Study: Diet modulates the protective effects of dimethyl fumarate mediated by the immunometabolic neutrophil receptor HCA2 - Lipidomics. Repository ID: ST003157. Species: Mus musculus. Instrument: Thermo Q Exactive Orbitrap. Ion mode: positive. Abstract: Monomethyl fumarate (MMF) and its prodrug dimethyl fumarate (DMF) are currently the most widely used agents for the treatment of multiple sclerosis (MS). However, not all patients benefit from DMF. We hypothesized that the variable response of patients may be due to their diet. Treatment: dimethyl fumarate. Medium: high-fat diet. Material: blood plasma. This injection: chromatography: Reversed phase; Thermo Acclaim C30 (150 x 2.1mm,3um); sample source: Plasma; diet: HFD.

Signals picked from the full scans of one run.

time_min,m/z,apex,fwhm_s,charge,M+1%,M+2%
11.04,2012.981,9.8e6,17,-,-,-
11.04,2012.475,8.7e6,15,-,-,-
11.04,1214.384,5.9e6,14,-,-,-
11.04,748.587,5.8e6,15,-,-,-
11.04,2403.763,5.5e6,20,-,-,-
11.04,1609.198,3.4e6,33,-,-,-
11.08,634.540,5.9e6,12,-,-,-
11.08,815.631,5.0e6,13,-,-,-
11.08,2391.763,4.9e6,12,2,225,-
11.08,2786.064,3.8e6,9,-,-,-
11.08,617.514,3.8e6,14,-,-,-
11.08,2384.292,3.3e6,11,-,-,-
11.08,2785.571,3.0e6,13,1,111,-
11.08,2388.758,2.4e6,20,1,78,-
11.08,1580.199,1.8e6,25,1,120,-
11.14,787.506,8.0e6,17,-,-,-
11.14,1975.977,6.5e6,17,2,248,-
11.14,1571.980,6.3e6,11,1,100,-
11.14,1572.408,5.1e6,13,1,111,-
11.14,787.484,4.2e6,14,-,-,-
11.14,1573.370,3.7e6,17,-,-,-
11.14,2765.080,3.4e6,11,-,-,-
11.14,393.043,2.8e6,13,2,43,-
11.14,1985.464,2.7e6,11,-,-,-
11.14,393.293,2.5e6,13,-,-,-
11.14,2377.264,1.9e6,11,2,179,-
11.14,2386.767,1.6e6,17,-,-,-
11.14,269.918,1.3e6,13,-,-,-
11.14,269.847,1.3e6,11,-,-,-
11.14,263.417,6.1e5,11,-,-,-
11.19,1583.184,8.8e6,17,2,180,-
11.19,1964.993,7.9e6,13,2,222,-
11.19,2773.564,5.4e6,11,1,127,84
11.19,2751.592,5.1e6,11,1,114,53
11.19,2773.071,4.1e6,11,1,199,-
11.19,2762.064,2.4e6,11,2,211,-
11.19,1968.490,2.1e6,17,-,-,-
11.19,264.527,1.9e6,13,-,-,-
11.19,2643.638,1.8e6,13,-,-,-
11.19,264.583,1.8e6,11,-,-,-
11.19,1561.195,1.7e6,17,-,-,-
11.19,264.639,1.6e6,13,-,-,-
11.19,1992.945,1.4e6,11,-,-,-
11.19,264.694,9.2e5,13,-,-,-
11.22,1986.967,8.8e6,17,2,224,-
11.22,1190.392,6.8e6,19,2,130,-
11.22,786.373,3.8e6,17,1,57,-
11.22,786.849,3.7e6,23,-,-,-
11.22,797.592,3.5e6,30,2,102,-
11.22,2368.263,2.6e6,17,2,169,-
11.22,2367.762,2.4e6,17,1,182,-
11.22,733.622,1.7e6,11,-,-,-
11.22,2414.272,1.3e6,20,2,162,-
11.22,264.415,6.7e5,11,-,-,-
11.27,818.603,1.1e7,30,1,50,-
11.27,1956.465,3.8e6,11,-,-,-
11.27,2361.279,3.6e6,11,-,-,-
11.27,1979.967,3.6e6,11,-,-,-
11.27,653.547,2.6e6,14,-,-,-
11.27,2022.961,2.4e6,12,1,73,-
11.27,2020.965,1.8e6,19,2,158,-
11.27,1605.189,1.5e6,23,-,-,-
11.27,1638.170,1.5e6,17,-,-,-
11.27,1593.162,1.3e6,19,-,-,-
11.32,1600.659,5.4e6,20,-,-,-
11.32,1586.155,5.0e6,10,1,52,-
11.32,1990.952,3.3e6,10,-,-,-
11.32,2373.748,2.7e6,17,-,-,-
11.32,1628.670,2.7e6,13,2,100,-
11.32,2386.716,1.9e6,10,-,-,-
11.32,1560.194,1.7e6,14,-,-,-
11.32,769.591,7.0e5,16,-,-,-
11.37,1576.126,8.2e6,13,1,108,75
11.37,790.533,3.8e6,16,1,58,-
11.37,1586.659,3.7e6,13,-,-,-
11.37,809.086,2.9e6,16,-,-,-
11.37,1214.887,2.4e6,16,-,-,-
11.37,637.554,2.2e6,13,1,39,-
11.37,1213.377,2.1e6,16,2,152,-
11.37,1468.889,1.8e6,13,1,89,-
11.37,1247.877,1.2e6,13,-,-,-
11.37,1485.916,8.4e5,13,-,-,-
11.37,1189.379,6.9e5,13,-,-,-
11.43,824.558,3.7e6,20,1,54,-
11.43,1662.162,3.5e6,16,1,110,58
11.43,1235.375,1.8e6,13,2,158,-
11.43,1475.105,1.5e6,13,1,109,-
11.43,1215.389,1.4e6,17,-,-,-
11.43,1642.158,1.0e6,20,-,-,-
11.43,1269.870,9.4e5,13,-,-,-
11.48,848.616,1.0e7,17,1,49,17
11.48,783.574,3.6e6,79,-,-,-
11.48,944.559,2.1e6,14,-,-,-
11.48,806.568,1.6e6,122,-,-,-
11.48,827.589,1.5e6,14,1,63,-
11.48,771.642,1.5e6,13,-,-,-
11.48,611.541,1.1e6,20,-,-,-
11.48,780.550,8.4e5,17,-,-,-
11.54,745.623,5.2e6,17,1,45,-
11.54,900.572,2.4e6,14,-,-,-
11.54,772.584,9.0e5,19,-,-,-
11.54,634.541,8.9e5,14,-,-,-
11.54,702.581,6.1e5,14,-,-,-
11.60,835.668,1.0e7,13,-,-,-
11.60,844.618,3.7e6,13,-,-,-
11.60,1442.871,2.4e6,20,1,64,-
11.60,766.536,1.7e6,13,-,-,-
11.60,1226.890,1.7e6,10,-,-,-
11.65,1580.162,9.2e6,16,1,97,49
11.65,752.560,4.7e6,16,1,54,-
11.65,1669.195,3.9e6,19,-,-,-
11.65,1632.229,3.8e6,16,1,104,68
11.65,1669.700,3.4e6,13,-,-,-
11.65,874.571,3.2e6,26,1,59,-
11.65,1729.203,2.9e6,16,1,34,-
11.65,1602.140,2.9e6,19,1,87,-
11.65,859.098,2.6e6,16,-,-,-
11.65,1661.234,2.5e6,13,1,58,-
11.65,1657.705,1.9e6,19,-,-,-
11.65,846.635,1.9e6,16,1,56,-
11.65,848.106,1.9e6,16,-,-,-
11.65,1713.184,1.8e6,23,1,65,-
11.65,1668.193,1.8e6,26,-,-,-
11.65,884.614,1.8e6,16,-,-,-
11.65,1227.391,1.3e6,23,1,70,-
11.65,2062.992,1.2e6,13,1,126,-
11.65,1459.901,1.1e6,13,-,-,-
11.65,1681.693,9.9e5,16,-,-,-
11.65,1286.393,8.7e5,22,-,-,-
11.65,895.666,7.8e5,19,-,-,-
11.65,1650.701,7.6e5,22,-,-,-
11.65,766.573,7.2e5,39,-,-,-
11.70,1276.403,6.0e6,13,2,135,-
11.70,1599.213,5.5e6,16,1,58,-
11.70,1694.709,5.4e6,13,1,92,-
11.70,2101.515,5.3e6,13,1,51,-
11.70,2101.012,5.2e6,13,-,-,-
11.70,1682.206,4.3e6,16,2,168,-
11.70,1252.401,4.3e6,19,2,110,-
11.70,2506.816,4.2e6,10,-,-,-
11.70,1610.217,3.7e6,19,1,119,-
11.70,1658.706,3.2e6,16,2,141,-
11.70,796.584,3.0e6,33,-,-,-
11.70,2114.015,2.7e6,13,-,-,-
11.70,1762.197,2.6e6,16,1,108,78
11.70,1657.215,2.5e6,19,-,-,-
11.70,2508.817,2.3e6,10,-,-,-
11.70,2482.811,1.9e6,13,-,-,-
11.70,1636.238,1.9e6,13,1,89,-
11.70,1656.232,1.7e6,16,-,-,-
11.70,1586.212,1.6e6,16,1,98,-
11.70,2493.813,1.6e6,13,-,-,-
11.70,2075.001,1.5e6,13,2,145,-
11.70,2499.795,1.4e6,16,-,-,-
11.70,1310.395,1.3e6,16,2,115,-
11.70,1687.195,1.3e6,13,-,-,-
11.70,2485.814,1.2e6,13,-,-,-
11.70,1637.672,1.2e6,26,-,-,-
11.70,2063.498,1.1e6,16,2,138,-
11.70,1679.202,1.1e6,16,1,98,-
11.70,2053.990,1.1e6,19,-,-,-
11.70,1751.192,1.1e6,13,-,-,-
11.70,2086.992,8.6e5,16,2,257,-
11.70,1245.402,8.5e5,22,2,103,-
11.70,1700.180,8.4e5,22,-,-,-
11.70,2116.988,8.3e5,16,-,-,-
11.70,1642.188,7.8e5,29,-,-,-
11.70,807.573,7.8e5,83,-,-,-
11.75,1264.402,6.2e6,19,2,139,-
11.75,1670.708,5.9e6,16,1,109,58
11.75,982.689,3.6e6,16,1,90,-
11.75,837.685,2.7e6,19,-,-,-
11.75,2123.001,1.9e6,13,-,-,-
11.75,1716.699,1.9e6,13,2,117,-
11.75,1646.707,1.8e6,19,-,-,-
11.75,836.112,1.7e6,13,-,-,-
11.75,1704.703,1.4e6,19,2,131,-
11.75,2057.996,1.4e6,19,-,-,-
11.75,1239.393,1.4e6,26,2,144,-
11.75,1608.215,1.4e6,19,-,-,-
11.75,1298.398,1.3e6,16,2,151,-
11.75,1725.193,1.1e6,16,1,107,88
11.75,2069.994,1.0e6,13,-,-,-
11.75,2069.494,1.0e6,13,-,-,-
11.75,1228.902,9.2e5,16,-,-,-
11.75,1294.382,8.4e5,16,-,-,-
11.75,1306.889,8.0e5,16,-,-,-
11.75,1333.394,7.8e5,19,-,-,-
11.75,836.770,7.1e5,16,-,-,-
11.81,797.655,6.6e6,16,1,50,12
11.81,1614.171,2.8e6,13,1,48,-
11.81,812.681,2.7e6,26,-,-,-
11.81,1588.162,2.5e6,16,1,108,73
11.81,1738.195,2.4e6,22,1,111,68
11.81,1704.199,1.7e6,16,1,110,-
11.81,1286.899,1.4e6,22,1,71,-
11.81,635.540,1.3e6,13,-,-,-
11.81,847.097,1.2e6,23,-,-,-
11.81,1689.193,9.2e5,22,-,-,-
11.81,1691.184,8.4e5,19,1,151,-
11.86,790.611,5.6e6,22,1,48,16
11.86,1556.197,2.1e6,12,-,-,-
11.86,1630.213,1.9e6,22,1,95,-
11.86,850.571,1.6e6,25,1,60,-
11.86,994.573,1.5e6,12,-,-,-
11.86,1653.196,1.5e6,19,1,97,-
11.86,1219.396,1.1e6,12,1,90,-
11.86,842.601,1.1e6,29,1,85,-
11.92,902.586,8.0e6,26,1,50,-
11.92,816.588,5.1e6,16,1,50,-
11.92,802.624,4.0e6,22,1,17,-
11.92,1582.213,3.2e6,16,1,70,31
11.92,613.556,2.4e6,16,1,37,-
11.92,1558.213,2.0e6,16,1,75,36
11.92,1604.196,2.0e6,16,1,111,87
11.92,1554.185,1.0e6,13,1,86,-
11.92,943.576,9.9e5,16,-,-,-
11.92,1207.397,8.7e5,13,1,51,-
11.92,1532.200,8.7e5,16,1,117,-
11.92,829.608,7.7e5,13,-,-,-
11.92,1206.390,5.2e5,13,-,-,-
11.92,756.554,4.3e5,53,-,-,-
11.97,742.574,7.7e6,19,1,43,-
11.97,865.650,2.6e6,26,1,24,-
11.97,1580.197,2.1e6,16,1,82,-
11.97,848.652,1.7e6,16,-,-,-
11.97,872.654,1.2e6,19,-,-,-
11.97,919.576,7.5e5,24,-,-,-
11.97,893.562,6.9e5,19,-,-,-
11.97,892.557,6.9e5,16,-,-,-
11.97,664.566,6.2e5,12,-,-,-
11.97,878.580,4.0e5,20,-,-,-
11.97,1493.209,3.8e5,12,-,-,-
11.97,856.582,3.7e5,50,-,-,-
11.97,709.516,3.1e5,23,-,-,-
11.97,1213.901,3.1e5,12,-,-,-
12.02,771.639,1.5e6,16,-,-,-
12.02,1468.889,1.1e6,9,1,58,-
12.02,970.574,1.0e6,24,1,51,-
12.02,886.630,7.2e5,16,-,-,-
12.02,1592.195,6.7e5,16,1,90,-
12.02,1490.873,6.4e5,13,1,65,-
12.02,1038.561,6.2e5,21,1,54,-
12.02,804.552,5.9e5,53,-,-,-
12.02,1485.917,5.2e5,9,1,81,-
12.02,793.622,4.8e5,13,-,-,-
12.02,754.616,4.6e5,56,-,-,-
12.02,1514.187,4.4e5,12,-,-,-
12.02,931.578,3.3e5,21,-,-,-
12.08,914.586,3.0e6,18,1,55,29
12.08,754.575,1.3e6,13,1,49,-
12.08,900.571,8.9e5,31,-,-,-
12.08,827.665,6.2e5,12,1,44,-
12.08,862.573,5.9e5,13,-,-,-
12.08,904.555,5.4e5,15,-,-,-
12.08,982.574,5.2e5,15,1,58,-
12.08,972.546,3.1e5,17,-,-,-
12.08,874.664,2.1e5,24,-,-,-
12.12,861.684,1.3e6,17,1,53,22
12.12,883.668,5.1e5,14,1,47,-
12.12,804.591,3.5e5,11,-,-,-
12.12,1631.183,3.4e5,8,1,132,-
12.12,1050.561,3.1e5,15,-,-,-
12.12,563.466,3.1e5,12,-,-,-
12.12,1603.174,1.8e5,14,-,-,-
12.12,703.577,1.7e5,17,-,-,-
12.18,653.552,2.9e6,17,1,46,-
12.18,816.552,2.0e6,14,1,54,-
12.18,838.537,1.1e6,14,-,-,-
12.18,634.542,9.5e5,18,-,-,-
12.18,669.546,8.2e5,11,-,-,-
12.18,906.522,5.5e5,11,1,66,-
12.18,617.515,5.4e5,14,-,-,-
12.18,974.510,3.8e5,11,-,-,-
12.18,830.568,3.6e5,50,-,-,-
12.18,792.553,3.5e5,11,-,-,-
12.18,805.555,3.3e5,46,-,-,-
12.18,631.567,3.0e5,11,-,-,-
12.18,599.504,3.0e5,14,-,-,-
12.18,1385.098,2.9e5,11,1,96,-
12.21,691.529,3.6e6,14,1,50,-
12.21,639.497,3.6e6,14,1,44,10
12.21,774.630,1.5e6,24,-,-,-
12.21,770.570,1.4e6,15,1,50,-
12.21,702.545,1.2e6,18,1,46,-
12.21,822.540,1.2e6,15,-,-,-
12.21,686.573,1.1e6,14,1,53,-
12.21,1477.122,7.5e5,15,1,77,40
12.21,629.551,6.2e5,15,1,45,-
12.21,724.527,3.4e5,11,-,-,-
12.21,1437.127,2.8e5,15,1,99,-
12.26,778.576,1.0e7,19,1,51,13
12.26,637.556,2.5e6,15,1,43,-
12.26,681.486,2.0e6,15,1,42,-
12.26,800.560,1.8e6,15,1,52,-
12.26,589.481,8.6e5,19,-,-,-
12.26,1411.112,7.7e5,19,1,92,-
12.26,1451.107,5.3e5,15,1,96,87
12.26,853.607,4.2e5,21,-,-,-
12.26,1475.107,2.5e5,15,-,-,-
12.26,880.549,2.5e5,21,-,-,-
12.26,944.556,2.3e5,17,-,-,-
12.26,1425.089,2.1e5,11,-,-,-
12.26,828.552,1.8e5,21,-,-,-
12.31,660.557,7.2e6,15,1,47,11
12.31,958.691,3.8e6,15,1,61,22
12.31,643.530,3.4e6,15,1,46,-
12.31,844.619,2.8e6,15,1,47,19
12.31,625.520,1.9e6,15,1,50,-
12.31,792.589,1.3e6,22,1,51,-
12.31,1461.127,1.1e6,13,-,-,-
12.31,589.556,9.9e5,15,1,43,-
12.31,1309.040,9.5e5,9,-,-,-
12.31,980.673,5.6e5,11,1,50,-
12.31,887.594,5.1e5,25,-,-,-
12.31,339.289,5.1e5,15,-,-,-
12.37,770.606,7.8e6,19,1,43,-
12.37,1503.136,1.6e6,13,1,98,-
12.37,1465.122,1.3e6,13,1,91,-
12.37,1006.687,9.1e5,13,-,-,-
12.37,605.551,5.3e5,16,-,-,-
12.37,890.661,4.8e5,28,1,51,-
12.37,958.573,4.1e5,24,1,72,-
12.37,361.273,3.2e5,16,-,-,-
12.37,775.634,2.7e5,19,-,-,-
12.37,954.579,2.3e5,19,-,-,-
12.43,984.706,6.6e6,13,1,65,21
12.43,774.542,3.9e6,16,1,49,-
12.43,850.630,3.1e6,22,1,61,-
12.43,611.540,2.5e6,13,1,43,-
12.43,1590.184,1.7e6,13,1,106,50
12.43,796.524,1.6e6,19,1,46,-
12.43,1464.894,1.2e6,16,1,96,65
12.43,1634.140,1.0e6,13,1,102,-
12.43,1612.158,9.7e5,13,1,106,49
12.43,1660.226,9.4e5,16,1,88,62
12.43,1552.172,8.5e5,13,1,109,61
12.43,796.543,7.1e5,16,1,45,-
12.43,796.699,7.0e5,19,1,51,-
12.43,801.542,6.4e5,12,-,-,-
12.43,1548.172,6.3e5,13,1,110,-
12.43,1638.246,6.1e5,13,1,117,84
12.43,897.680,5.8e5,19,1,39,-
12.43,864.509,5.7e5,16,1,52,-
12.43,1574.149,5.7e5,19,-,-,-
12.43,1597.137,5.7e5,13,-,-,-
12.43,1676.257,5.0e5,16,-,-,-
12.43,1656.227,4.9e5,16,1,122,61
12.43,801.697,4.8e5,16,-,-,-
12.43,1515.877,4.5e5,12,2,203,-
12.43,1618.211,4.1e5,16,1,73,-
12.43,1520.859,3.4e5,16,-,-,-
12.43,1564.163,3.1e5,19,1,72,-
12.43,859.664,3.1e5,13,-,-,-
12.43,888.645,2.9e5,22,-,-,-
12.43,1415.106,2.8e5,23,-,-,-
12.43,796.721,2.5e5,16,-,-,-
12.43,763.524,2.5e5,13,-,-,-
12.43,1175.739,2.5e5,13,-,-,-
12.43,757.558,2.4e5,43,-,-,-
12.43,393.296,2.0e5,18,-,-,-
12.48,928.602,4.7e6,19,1,56,18
12.48,890.586,2.2e6,25,1,57,-
12.48,1526.868,1.6e6,16,1,108,44
12.48,774.930,1.5e6,16,2,70,-
12.48,876.588,1.2e6,12,1,59,-
12.48,886.591,1.1e6,25,-,-,-
12.48,1594.857,7.3e5,16,1,75,46
12.48,1193.740,6.7e5,16,2,137,-
12.48,1698.238,6.7e5,12,1,119,58
12.48,675.517,4.0e5,32,1,51,-
12.48,945.591,3.6e5,16,1,74,-
12.48,918.574,3.5e5,16,-,-,-
12.48,932.499,3.4e5,16,-,-,-
12.48,942.615,3.1e5,16,-,-,-
12.48,907.576,2.8e5,24,-,-,-
12.48,670.562,2.6e5,19,-,-,-
12.48,1181.737,2.6e5,19,-,-,-
12.48,1637.163,1.8e5,21,-,-,-
12.53,725.164,1.2e6,12,-,-,-
12.53,503.108,1.0e6,12,1,42,-
12.53,996.590,7.1e5,22,1,52,-
12.53,1064.576,4.7e5,16,-,-,-
12.53,605.475,2.7e5,12,-,-,-
12.58,766.611,6.7e6,25,1,53,12
12.58,875.623,7.5e5,17,-,-,-
12.58,704.558,3.6e5,25,-,-,-
12.63,848.652,1.1e7,19,1,57,-
12.63,807.635,9.3e6,19,1,50,14
12.63,870.635,1.9e6,19,1,54,-
12.63,1280.829,4.3e5,26,-,-,-
12.68,1500.852,2.4e6,14,1,76,-
12.68,863.630,1.9e6,32,-,-,-
12.68,934.690,1.8e6,14,-,-,-
12.68,1438.878,1.3e6,14,1,81,62
12.68,588.533,1.3e6,14,-,-,-
12.68,761.923,1.2e6,14,2,85,-
12.68,920.557,5.3e5,14,-,-,-
12.68,1253.809,5.1e5,29,1,78,-
12.75,781.621,8.7e6,13,1,45,-
